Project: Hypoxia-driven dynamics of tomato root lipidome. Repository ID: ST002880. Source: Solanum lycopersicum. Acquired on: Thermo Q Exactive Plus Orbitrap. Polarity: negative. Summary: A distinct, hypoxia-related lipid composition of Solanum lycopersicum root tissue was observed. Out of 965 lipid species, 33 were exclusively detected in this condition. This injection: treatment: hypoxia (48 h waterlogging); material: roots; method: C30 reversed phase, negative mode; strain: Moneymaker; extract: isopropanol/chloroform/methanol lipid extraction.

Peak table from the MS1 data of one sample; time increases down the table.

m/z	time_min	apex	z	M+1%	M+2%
755.543	14.44	1.8e5	-	-	-
112.946	14.44	1.2e5	-	-	-
117.935	14.45	1.7e5	-	-	-
112.980	14.45	1.0e5	-	-	-
411.384	14.46	2.4e5	1	28	5
113.988	14.47	3.9e5	-	-	-
113.023	14.47	1.6e5	-	-	-
146.923	14.47	1.0e5	-	-	-
762.537	14.48	1.1e5	1	28	-
431.353	14.48	8.7e4	1	31	-
842.592	14.49	1.8e5	1	44	-
116.919	14.50	2.8e5	-	-	-
603.340	14.50	1.1e5	1	44	-
601.343	14.53	1.6e5	1	38	-
113.023	14.53	1.5e5	-	-	-
112.945	14.55	1.0e5	-	-	-
113.023	14.58	1.4e5	-	-	-
103.039	14.59	1.0e5	-	-	-
825.574	14.62	3.3e5	1	47	18
963.626	14.62	2.4e5	1	59	-
116.919	14.63	2.6e5	-	-	-
893.561	14.64	7.1e4	1	57	-
113.023	14.65	1.4e5	-	-	-
116.919	14.67	3.1e5	-	-	-
100.932	14.67	5.5e5	-	-	-
587.468	14.67	3.2e5	1	41	-
112.988	14.67	1.3e5	-	-	-
113.022	14.67	1.1e5	-	-	-
146.922	14.67	1.0e5	1	6	-
145.049	14.69	1.8e5	-	-	-
103.039	14.69	1.1e5	-	-	-
113.988	14.70	4.6e5	-	-	-
117.935	14.70	2.0e5	-	-	-
112.946	14.70	1.3e5	-	-	-
112.980	14.70	1.2e5	-	-	-
146.922	14.71	9.9e4	-	-	-
479.374	14.74	9.8e4	-	-	-
113.024	14.76	1.2e5	-	-	-
833.600	14.77	8.9e4	1	17	-
103.039	14.80	1.2e5	-	-	-
116.919	14.81	3.6e5	-	-	-
989.642	14.81	2.2e5	-	-	-
112.945	14.82	1.3e5	-	-	-
990.646	14.84	1.3e5	-	-	-
146.922	14.85	9.2e4	-	-	-
113.988	14.85	5.4e5	-	-	-
121.028	14.85	2.2e5	-	-	-
149.936	14.87	3.7e5	-	-	-
113.023	14.87	2.2e5	-	-	-
145.049	14.87	1.9e5	-	-	-
158.990	14.87	1.3e5	-	-	-
690.508	14.87	9.3e4	1	42	-
131.034	14.87	9.1e4	-	-	-
173.925	14.87	8.0e4	-	-	-
162.892	14.87	6.9e4	-	-	-
812.545	14.89	2.8e5	1	52	18
593.352	14.89	1.6e5	1	41	11
224.880	14.89	8.8e4	-	-	-
271.016	14.89	6.2e4	-	-	-
117.935	14.90	4.1e5	-	-	-
160.973	14.91	2.2e5	1	4	-
112.946	14.91	1.7e5	-	-	-
210.916	14.91	6.5e4	-	-	-
127.039	14.91	6.4e4	-	-	-
113.988	14.92	5.7e5	-	-	-
117.927	14.92	4.4e5	1	6	7
156.980	14.92	4.0e5	1	4	12
113.925	14.92	3.3e5	-	-	-
258.901	14.92	2.9e5	-	-	-
159.978	14.92	2.5e5	-	-	-
133.922	14.92	2.3e5	1	11	-
114.933	14.92	2.0e5	-	-	-
101.932	14.92	1.7e5	-	-	-
117.918	14.92	1.7e5	-	-	-
134.893	14.92	1.6e5	-	-	-
219.878	14.92	1.5e5	-	-	-
145.930	14.92	1.4e5	-	-	-
113.022	14.92	1.2e5	-	-	-
130.928	14.92	1.1e5	-	-	-
199.850	14.92	7.0e4	-	-	-
259.901	14.92	6.4e4	-	-	-
189.920	14.93	3.9e5	-	-	-
142.928	14.93	2.5e5	-	-	-
112.980	14.93	1.6e5	-	-	-
749.534	14.93	1.6e5	1	45	11
131.914	14.93	1.2e5	-	-	-
200.858	14.93	1.2e5	-	-	-
160.917	14.93	1.1e5	-	-	-
213.910	14.93	1.0e5	-	-	-
221.878	14.93	9.1e4	-	-	-
303.899	14.93	6.6e4	1	23	-
770.571	14.95	7.0e4	1	44	-
342.855	14.95	7.0e4	-	-	-
218.877	14.96	7.5e4	-	-	-
112.944	15.00	1.3e5	-	-	-
113.023	15.01	1.5e5	-	-	-
112.981	15.01	1.2e5	-	-	-
792.576	15.04	1.4e5	1	51	-
754.540	15.04	9.8e4	1	52	-
116.919	15.06	4.4e5	-	-	-
113.988	15.07	4.0e5	-	-	-
113.023	15.08	1.7e5	-	-	-
756.554	15.08	7.1e4	1	41	-
112.945	15.10	1.1e5	-	-	-
100.932	15.11	3.9e5	-	-	-
100.932	15.14	4.1e5	-	-	-
239.059	15.14	6.4e4	-	-	-
856.608	15.15	2.0e5	-	-	-
113.024	15.16	1.3e5	-	-	-
112.980	15.18	1.1e5	-	-	-
857.611	15.18	1.0e5	1	33	-
146.923	15.19	1.0e5	-	-	-
584.526	15.21	1.7e5	1	38	8
813.575	15.21	1.0e5	-	-	-
814.562	15.21	7.9e4	-	-	-
989.642	15.22	2.4e5	1	58	20
652.514	15.22	1.9e5	1	44	8
112.946	15.22	1.3e5	-	-	-
100.932	15.22	4.8e5	-	-	-
113.023	15.22	1.4e5	-	-	-
113.988	15.23	4.4e5	-	-	-
583.473	15.23	6.7e4	-	-	-
146.922	15.24	1.0e5	-	-	-
116.919	15.26	3.2e5	-	-	-
117.935	15.27	2.0e5	-	-	-
113.023	15.27	1.4e5	-	-	-
112.980	15.27	1.1e5	-	-	-
112.945	15.27	1.1e5	-	-	-
820.599	15.29	1.8e5	-	-	-
117.935	15.31	2.4e5	-	-	-
116.920	15.33	4.0e5	-	-	-
623.505	15.33	1.3e5	1	50	15
863.566	15.34	1.2e5	1	53	19
180.972	15.34	8.4e4	-	-	-
116.919	15.36	5.2e5	-	-	-
113.925	15.37	2.3e5	-	-	-
113.023	15.37	1.7e5	-	-	-
977.642	15.37	6.6e4	-	-	-
248.960	15.38	5.7e5	-	-	-
113.988	15.38	4.2e5	-	-	-
146.922	15.39	1.1e5	-	-	-
197.962	15.39	8.3e4	-	-	-
117.935	15.43	4.8e5	-	-	-
112.980	15.43	1.6e5	-	-	-
112.946	15.43	1.5e5	-	-	-
158.968	15.43	7.7e4	-	-	-
156.980	15.45	4.7e5	-	-	-
342.855	15.45	1.5e5	-	-	-
294.950	15.45	9.3e4	1	11	-
261.914	15.45	9.2e4	-	-	-
134.893	15.46	3.2e5	-	-	-
341.857	15.46	1.2e5	-	-	-
142.928	15.50	2.3e5	-	-	-
200.858	15.50	1.7e5	-	-	-
259.901	15.50	1.0e5	-	-	-
113.988	15.52	5.2e5	-	-	-
117.935	15.52	4.6e5	-	-	-
844.608	15.52	3.6e5	1	57	15
113.925	15.52	2.7e5	-	-	-
699.498	15.52	7.5e4	1	44	-
117.918	15.53	1.9e5	-	-	-
158.990	15.53	9.1e4	-	-	-
127.039	15.53	6.5e4	-	-	-
475.379	15.54	1.3e5	1	35	-
814.606	15.55	8.5e4	1	42	-
145.049	15.56	1.9e5	-	-	-
112.980	15.57	1.6e5	-	-	-
158.990	15.58	9.4e4	-	-	-
113.988	15.59	5.2e5	-	-	-
117.935	15.59	3.9e5	-	-	-
112.979	15.59	6.4e4	-	-	-
113.023	15.60	1.8e5	-	-	-
113.988	15.63	4.7e5	-	-	-
749.534	15.63	1.8e5	1	50	-
112.946	15.63	1.3e5	-	-	-
113.024	15.63	1.2e5	-	-	-
956.675	15.64	1.8e5	1	70	20
112.980	15.64	1.4e5	-	-	-
117.935	15.66	3.8e5	-	-	-
112.945	15.66	1.5e5	-	-	-
103.039	15.66	1.2e5	-	-	-
158.990	15.69	9.4e4	-	-	-
745.549	15.69	9.0e4	-	-	-
768.555	15.74	3.8e5	1	46	13
113.023	15.75	1.8e5	-	-	-
113.988	15.77	5.0e5	-	-	-
113.023	15.77	1.9e5	-	-	-
113.988	15.81	4.8e5	-	-	-
112.980	15.81	1.5e5	-	-	-
112.990	15.81	7.8e4	-	-	-
100.924	15.82	1.6e5	-	-	-
117.935	15.83	5.2e5	-	-	-
113.925	15.87	3.5e5	-	-	-
117.918	15.87	2.1e5	-	-	-
547.362	15.87	8.0e4	1	39	-
113.988	15.91	5.1e5	-	-	-
112.946	15.91	1.7e5	-	-	-
142.928	15.92	3.4e5	-	-	-
844.608	15.92	2.6e5	1	52	-
112.980	15.92	1.7e5	-	-	-
